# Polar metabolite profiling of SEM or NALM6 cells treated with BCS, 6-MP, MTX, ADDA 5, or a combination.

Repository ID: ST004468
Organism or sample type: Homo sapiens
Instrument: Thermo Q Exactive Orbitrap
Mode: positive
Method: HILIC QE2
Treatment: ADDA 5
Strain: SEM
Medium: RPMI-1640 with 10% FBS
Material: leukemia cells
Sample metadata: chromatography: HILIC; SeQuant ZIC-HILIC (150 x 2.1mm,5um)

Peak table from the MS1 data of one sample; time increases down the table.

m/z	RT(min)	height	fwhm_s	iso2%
269.113	2.49	3.9e5	15	-
186.087	2.49	3.9e5	15	-
206.092	2.49	3.9e5	12	-
123.092	2.49	3.8e5	18	-
146.092	2.49	3.8e5	9	-
217.108	2.49	3.6e5	7	-
322.103	2.49	3.6e5	15	-
138.079	2.49	3.6e5	6	-
216.124	2.49	3.5e5	13	-
187.098	2.49	3.5e5	19	-
159.055	2.49	3.5e5	9	-
180.077	2.49	3.5e5	12	-
839.631	2.49	3.4e5	10	-
199.083	2.49	3.4e5	12	-
237.098	2.49	3.3e5	13	-
778.571	2.49	3.2e5	22	-
179.082	2.49	3.1e5	16	-
663.452	2.49	3.1e5	19	-
211.045	2.49	3.1e5	15	-
236.103	2.49	3.0e5	13	-
226.082	2.49	3.0e5	7	-
283.029	2.49	3.0e5	9	-
181.097	2.49	2.7e5	25	-
191.129	2.49	2.6e5	33	-
226.130	2.49	2.6e5	10	-
791.623	2.49	2.5e5	10	-
174.089	2.49	2.4e5	9	-
157.108	2.49	2.4e5	16	-
341.140	2.51	9.2e5	6	-
120.065	2.54	5.8e5	9	-
104.071	2.54	5.0e5	9	-
152.034	2.56	1.5e5	19	-
71.060	2.58	2.1e5	45	-
176.106	2.58	1.8e5	37	-
70.065	2.58	1.6e5	18	-
197.092	2.63	1.6e6	18	-
351.081	2.63	1.3e6	16	-
809.586	2.63	1.3e6	6	-
107.060	2.63	1.1e6	15	-
124.051	2.63	9.5e5	18	-
